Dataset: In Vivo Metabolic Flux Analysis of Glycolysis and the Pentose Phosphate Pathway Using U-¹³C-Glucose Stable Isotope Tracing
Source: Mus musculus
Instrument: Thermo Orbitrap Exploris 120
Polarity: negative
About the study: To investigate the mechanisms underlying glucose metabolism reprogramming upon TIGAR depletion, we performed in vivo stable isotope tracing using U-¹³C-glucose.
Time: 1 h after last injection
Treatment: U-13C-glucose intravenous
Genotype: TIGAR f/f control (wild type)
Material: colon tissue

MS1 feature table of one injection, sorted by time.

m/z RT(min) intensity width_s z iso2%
119.9470 0.02 2.5e5 2 - -
172.9581 0.04 5.0e5 2 - -
117.9287 0.04 2.2e5 2 - -
119.9470 0.06 2.2e5 2 - -
73.0295 0.09 4.4e5 1 - -
172.9579 0.10 5.2e5 2 - -
117.9287 0.10 2.0e5 1 - -
141.0169 0.11 4.3e5 3 - -
73.0295 0.11 4.3e5 4 - -
134.8947 0.13 2.5e5 7 - -
85.0043 0.13 2.3e5 2 - -
117.9287 0.13 2.1e5 2 - -
119.9470 0.15 2.4e5 4 - -
196.9943 0.15 2.9e5 5 - -
154.9474 0.16 6.6e5 3 - -
141.0170 0.16 4.3e5 4 - -
117.9287 0.17 2.1e5 1 - -
85.0043 0.18 3.7e5 3 - -
154.9474 0.19 6.8e5 2 - -
117.9287 0.19 2.2e5 2 - -
119.9470 0.23 2.5e5 3 - -
196.9943 0.24 2.8e5 9 - -
119.9470 0.24 2.4e5 3 - -
117.9287 0.24 2.2e5 3 - -
168.9894 0.26 5.0e5 1 - -
119.9470 0.28 2.5e5 3 - -
117.9287 0.28 2.1e5 3 - -
154.9474 0.29 6.7e5 1 - -
85.0043 0.29 3.1e5 9 - -
172.9579 0.30 5.2e5 7 - -
141.0170 0.31 4.7e5 10 - -
773.5879 0.33 4.8e5 2 1 -
635.4108 0.33 2.1e5 1 - -
915.5995 0.33 2.1e5 1 - -
407.2955 0.33 1.2e6 2 1 -
564.3443 0.33 1.2e6 2 1 -
293.1754 0.33 6.6e5 3 - -
585.3287 0.33 6.0e5 2 1 -
655.4213 0.33 4.6e5 2 1 -
703.5521 0.33 4.0e5 2 1 -
409.3111 0.33 4.0e5 1 - -
496.9731 0.33 2.6e5 1 - -
701.5361 0.33 2.4e5 2 - -
605.3765 0.33 1.8e5 1 - -
699.5204 0.33 1.8e5 1 - -
555.3842 0.33 1.7e5 1 - -
457.2263 0.33 1.5e6 1 1 -
194.9058 0.33 1.1e6 1 - -
168.9894 0.33 7.1e5 6 - -
580.3392 0.33 5.8e5 2 - -
402.9906 0.33 4.9e5 1 - -
534.2626 0.33 4.3e5 1 1 -
436.9517 0.33 4.2e5 1 - -
465.0087 0.33 4.2e5 1 - -
573.2080 0.33 4.2e5 1 - -
438.9488 0.33 4.1e5 1 - -
404.9878 0.33 4.1e5 1 - -
297.0472 0.33 4.0e5 2 - -
227.2017 0.33 3.8e5 1 - -
149.0096 0.33 3.7e5 1 - -
373.0453 0.33 3.5e5 2 - -
555.2857 0.33 3.5e5 1 - -
461.0148 0.33 3.0e5 1 - -
440.9457 0.33 2.2e5 1 - -
101.0608 0.33 2.2e5 14 - -
594.5103 0.33 2.2e5 1 - -
117.9287 0.33 2.1e5 2 - -
427.0538 0.33 2.0e5 1 - -
431.0476 0.33 1.7e5 1 - -
429.1950 0.34 1.6e6 1 - -
965.4269 0.34 1.3e6 1 1 -
723.5932 0.34 9.9e5 2 1 -
239.0596 0.34 9.5e5 2 - -
91.0221 0.34 8.8e5 2 - -
413.2463 0.34 7.3e5 2 - -
73.0295 0.34 6.2e5 4 - -
242.1762 0.34 6.0e5 2 - -
433.1403 0.34 5.6e5 2 - -
375.2422 0.34 5.6e5 1 - -
477.1950 0.34 5.6e5 1 - -
285.2224 0.34 4.9e5 2 - -
388.1552 0.34 4.5e5 1 - -
236.1053 0.34 3.6e5 2 - -
400.9935 0.34 3.5e5 1 - -
311.2017 0.34 3.4e5 1 - -
157.1234 0.34 3.3e5 1 - -
498.9697 0.34 2.8e5 2 - -
78.9189 0.34 2.8e5 1 - -
479.3560 0.34 2.7e5 1 - -
447.0639 0.34 2.7e5 1 - -
749.5121 0.34 2.7e5 1 - -
118.3214 0.34 2.0e5 1 - -
451.3253 0.34 1.9e5 1 - -
413.2908 0.34 1.6e6 2 1 -
301.1661 0.34 1.2e6 2 - -
709.4813 0.34 1.1e6 2 - -
96.1676 0.34 9.7e5 2 - -
410.2216 0.34 9.7e5 1 - -
723.4973 0.34 9.0e5 3 1 -
165.0409 0.34 7.8e5 2 - -
